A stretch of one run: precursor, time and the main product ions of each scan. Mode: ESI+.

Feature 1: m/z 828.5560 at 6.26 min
strong (>30%): 828.5567
medium (5-30%): 645.4865 769.4814
weak (<5%): 184.0737 623.5086 770.5776

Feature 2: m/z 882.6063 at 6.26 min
strong (>30%): 605.5516 882.6017
medium (5-30%): 782.5717 865.5823
weak (<5%): 184.0725

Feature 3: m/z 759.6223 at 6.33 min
strong (>30%): 184.0724 185.0748
medium (5-30%): 124.9997 184.8568 184.9605 497.3454 757.1570
weak (<5%): 86.0972 166.0624 496.3404 503.3343 576.5088

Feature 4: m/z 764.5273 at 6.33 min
strong (>30%): 623.5045 764.5264
medium (5-30%): 579.5352
weak (<5%): 184.0730 313.2728

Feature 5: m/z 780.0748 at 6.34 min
strong (>30%): 184.0721 597.4886 721.4780 758.5690 759.5745 760.5760
medium (5-30%): 146.9812 185.0771 575.5009

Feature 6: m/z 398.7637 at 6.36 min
strong (>30%): 319.1940 398.7671
medium (5-30%): 295.2033
weak (<5%): 163.0111 381.3717

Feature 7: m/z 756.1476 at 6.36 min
strong (>30%): 184.0733
medium (5-30%): 185.0762
weak (<5%): 125.0009

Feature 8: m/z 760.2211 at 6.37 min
strong (>30%): 184.0730 185.0757
medium (5-30%): 124.9998 186.0772
weak (<5%): 86.0972 166.0624 497.3433 757.1564 758.1514

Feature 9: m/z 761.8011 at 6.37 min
strong (>30%): 184.0732 185.0763 186.0780
medium (5-30%): 187.0807 759.1514
weak (<5%): 124.9998

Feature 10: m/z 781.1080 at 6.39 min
strong (>30%): 597.4876 598.4871 721.4769 722.4890
medium (5-30%): 146.9811 184.0729 575.5088 758.5734 759.5765
weak (<5%): 465.2389 576.4957 760.5734

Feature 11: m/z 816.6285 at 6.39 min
strong (>30%): 758.5718
medium (5-30%): 184.0732 816.6199

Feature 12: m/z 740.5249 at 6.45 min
strong (>30%): 599.5059 740.5261
medium (5-30%): 313.2748
weak (<5%): 330.2805

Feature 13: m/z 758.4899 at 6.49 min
strong (>30%): 184.0719
medium (5-30%): 124.9989 184.9600 496.3403 756.1548
weak (<5%): 86.0968 184.8555 185.1665 478.3286 502.3304 575.5032

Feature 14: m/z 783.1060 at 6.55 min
strong (>30%): 184.0736
medium (5-30%): 758.5730 780.5577 781.5614
weak (<5%): 86.0968 125.0000 185.0764 759.5775 780.0826 781.0754

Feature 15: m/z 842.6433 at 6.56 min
strong (>30%): 784.5881
medium (5-30%): 184.0733 842.6409

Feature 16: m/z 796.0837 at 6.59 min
strong (>30%): 184.0732 784.5878 785.5840
medium (5-30%): 623.4969 747.4985 748.5013 796.0779
weak (<5%): 124.9999 146.9837 185.0777 528.3489 601.5150 624.5135 786.6050 794.0287 794.0579

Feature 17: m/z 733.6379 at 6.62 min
strong (>30%): 184.0733 185.0761
medium (5-30%): 186.0775 715.6060
weak (<5%): 124.9996 731.2739

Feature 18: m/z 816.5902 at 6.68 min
strong (>30%): 758.5707 816.5946
medium (5-30%): 184.0730
weak (<5%): 550.3286 757.4995

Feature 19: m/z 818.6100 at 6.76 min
strong (>30%): 760.5869 818.6098
medium (5-30%): 184.0730

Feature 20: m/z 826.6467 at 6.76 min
strong (>30%): 768.5931
medium (5-30%): 184.0713
weak (<5%): 766.5878 808.6797

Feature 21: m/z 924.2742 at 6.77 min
strong (>30%): 924.2719
medium (5-30%): 341.0195 355.0710 371.1024 429.0870 445.1223 889.2458
weak (<5%): 147.0627 149.0501 223.0650 267.0013 281.0513 295.1032 297.0844 353.9403 415.0457 503.1102 519.1437 651.1415 667.1707 889.2034

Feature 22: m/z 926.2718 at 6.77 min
strong (>30%): 926.2721
medium (5-30%): 355.0681 356.0736 357.0701 371.1030 372.1067 373.1021 429.0912 447.1175 891.2203 891.2627
weak (<5%): 221.0835 223.0629 267.0046 281.0533 297.0897 341.0112 343.0119 415.0524 430.0898 431.0816 431.1002 445.1258 446.1201 503.1060 505.1126 521.1224 875.2043

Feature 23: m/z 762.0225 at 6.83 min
strong (>30%): 184.0724 185.0751
medium (5-30%): 124.9994 759.1646
weak (<5%): 86.0970 166.0623 186.0764 496.3424 497.3423 578.5233

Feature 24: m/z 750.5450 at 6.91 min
strong (>30%): 361.2752 750.5474
medium (5-30%): 390.2787 609.5272
weak (<5%): 184.0734 185.0753 203.1787 269.2278 292.2985 305.2852 330.2782 359.2598 364.2617 387.2916 392.2960 464.3163 484.2844 732.5338 748.1588

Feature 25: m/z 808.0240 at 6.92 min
strong (>30%): 184.0726 749.5143 786.6071 787.6051
medium (5-30%): 185.0775 603.5407 625.5219 782.5726 783.5817 788.6003
weak (<5%): 86.0983 124.9981 146.9817 624.5007 649.5125 650.5153 723.4908 749.5970 774.5201 805.5883 808.0345

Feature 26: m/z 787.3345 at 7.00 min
strong (>30%): 184.0728
medium (5-30%): 124.9997 185.0752 785.0980
weak (<5%): 86.0975 166.0622 184.9611 524.3708 525.3739 784.0947

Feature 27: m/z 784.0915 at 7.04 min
strong (>30%): 184.0730
medium (5-30%): 185.0770
weak (<5%): 782.0823

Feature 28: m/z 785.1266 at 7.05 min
strong (>30%): 184.0727
medium (5-30%): 185.0760
weak (<5%): 124.9997 723.5034 760.5873 761.5890 761.6174 782.5909 783.5353 783.5781

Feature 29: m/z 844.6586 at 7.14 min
strong (>30%): 786.6041
medium (5-30%): 184.0728 844.6539

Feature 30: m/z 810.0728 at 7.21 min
strong (>30%): 184.0730
medium (5-30%): 626.5205
weak (<5%): 125.0011 185.0800 526.3397 604.5275 625.5158 627.5467 749.5095 750.5031 750.5278 751.5196 784.5992 785.6458 786.5939 787.6165 791.6589 808.0037 808.0392 808.1471 810.0791

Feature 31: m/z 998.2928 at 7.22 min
strong (>30%): 998.2953
medium (5-30%): 281.0520 341.0188 355.0716 371.1033 429.0911 445.1207 503.1103 963.2604
weak (<5%): 207.0334 221.0834 223.0640 267.0010 297.0845 415.0408 519.1398 593.1550 725.1722 741.1875 947.2213

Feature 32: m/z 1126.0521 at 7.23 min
strong (>30%): 574.5184 1126.0499
weak (<5%): 805.6053

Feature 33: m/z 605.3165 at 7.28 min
strong (>30%): 279.1156 335.1784 605.3177
medium (5-30%): 215.1439 223.0528 241.0634 243.1755 271.2068 297.1269 343.0869 361.0990 493.1930 549.2568
weak (<5%): 147.1178 159.0810 193.0417 197.1331 205.0422 213.1645 225.0685 281.1313 287.0247 305.0351 353.1883 399.1501 417.1619 437.1308 603.3894

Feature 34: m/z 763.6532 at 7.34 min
strong (>30%): 184.0721 185.0750
medium (5-30%): 124.9990 761.1732
weak (<5%): 86.0965 493.3486 510.3570 511.3575 580.5389

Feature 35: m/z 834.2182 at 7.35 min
strong (>30%): 834.2197
medium (5-30%): 184.0705 281.0479 355.0686 371.1006 429.0895 445.1187 650.5841 651.5377 774.5756 775.5264
weak (<5%): 207.0280 223.0625 266.9994 297.0829 341.0143 447.0979 503.1111 521.1191 610.5936 650.5367 651.5801 775.4943 775.5728 775.6010 832.5923

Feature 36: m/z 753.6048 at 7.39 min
strong (>30%): 361.2747 362.2788 392.2950 393.2972 612.5454
medium (5-30%): 203.1794 307.3019 484.2829 485.2868 611.5386 735.5511
weak (<5%): 269.2289 270.2322 294.3174 295.3213 308.3066 466.3261 751.1652

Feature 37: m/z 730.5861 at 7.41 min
strong (>30%): 337.2748 338.2782 339.2818 393.2980 589.5523
medium (5-30%): 184.0743 392.2947 394.3015 461.2777 462.2874 588.5463
weak (<5%): 307.3001 308.2970 340.2984 587.5414 712.5705 728.2411

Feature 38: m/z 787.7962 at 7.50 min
strong (>30%): 184.0732
medium (5-30%): 185.0760
weak (<5%): 124.9989 186.0772 769.6515 785.1274

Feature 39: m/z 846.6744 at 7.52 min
strong (>30%): 788.6187
medium (5-30%): 184.0731

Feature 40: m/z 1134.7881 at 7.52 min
strong (>30%): 630.6230 1116.7849 1134.7867
medium (5-30%): 648.6307
weak (<5%): 264.2674 612.6070 612.6296 614.6368 788.6120 792.6782 810.6653 810.6992 954.7068 954.7416 972.6931 972.7357 972.7766 1113.1763

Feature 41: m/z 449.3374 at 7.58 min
strong (>30%): 59.0620 449.3403
medium (5-30%): 410.3300 419.3099
weak (<5%): 59.0824 162.9452

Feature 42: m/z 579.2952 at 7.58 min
strong (>30%): 301.1426
medium (5-30%): 579.3015
weak (<5%): 253.2531 544.3388

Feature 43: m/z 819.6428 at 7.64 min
strong (>30%): 760.5453 761.5975
medium (5-30%): 184.0737 636.5450
weak (<5%): 185.0741 219.1742 614.5580 636.6165 657.6146 759.5208 759.5585 760.6222

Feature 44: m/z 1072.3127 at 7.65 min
strong (>30%): 1072.3126
medium (5-30%): 281.0515 341.0190 355.0715 371.1024 429.0908 445.1216 503.1085 1037.2760
weak (<5%): 221.0840 223.0635 266.9985 295.1042 297.0833 415.0386 519.1409 577.1282 593.1607 667.1774 799.1863 815.2206 1021.2432 1068.8895

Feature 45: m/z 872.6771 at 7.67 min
strong (>30%): 814.6337 872.6686
medium (5-30%): 184.0726
weak (<5%): 813.5698

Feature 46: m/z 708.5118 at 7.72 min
strong (>30%): 663.4575 708.5135
medium (5-30%): 495.2661 551.3335 607.3953 667.2394
weak (<5%): 88.1139 383.1331 439.2025 567.5766 575.4963 642.4989 642.5203 651.2143 673.5408 691.4772

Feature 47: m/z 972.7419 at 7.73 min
strong (>30%): 630.6215 954.7336 972.7398
medium (5-30%): 264.2687 612.6157 648.6295
weak (<5%): 600.5987 792.6740 808.5964 810.6926 822.6365 822.6647 912.5869

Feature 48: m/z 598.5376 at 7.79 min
strong (>30%): 563.5039
medium (5-30%): 299.2550 313.2776 325.2758 327.2898 339.2919 581.5093 598.5436
weak (<5%): 135.1192 257.2432 311.2562 506.5533 506.5866 554.3174

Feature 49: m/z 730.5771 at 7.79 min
strong (>30%): 339.2898 730.5778
medium (5-30%): 392.2904 589.5585
weak (<5%): 135.1144 184.0737 294.3146 307.2989 367.3206 462.2983 571.5259 712.5537 728.3046

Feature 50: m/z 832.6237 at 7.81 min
strong (>30%): 774.6422
medium (5-30%): 184.0741 386.2769 612.6091 630.6355 649.5236 652.6207 670.6393 772.1598 773.5139 773.5640 803.1179
weak (<5%): 185.0649 282.2850 447.3265 448.3540 630.5922 649.4886 652.6536 691.6324 763.5244 773.6038 774.5661 788.6207

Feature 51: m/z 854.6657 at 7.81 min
strong (>30%): 796.6319 854.6628
medium (5-30%): 184.0737 794.6806 795.5787 796.6047
weak (<5%): 185.0667 794.5795 794.6152 794.6431 795.6341 835.6417 835.6764 836.6824

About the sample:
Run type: pooled QC
Method: positive mode QTOF
Data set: Metabolomics Workbench ST000677 - GNPS - Nonalcoholic steatohepatitis (NASH) changes with S.Q. Leptin administrations
MassIVE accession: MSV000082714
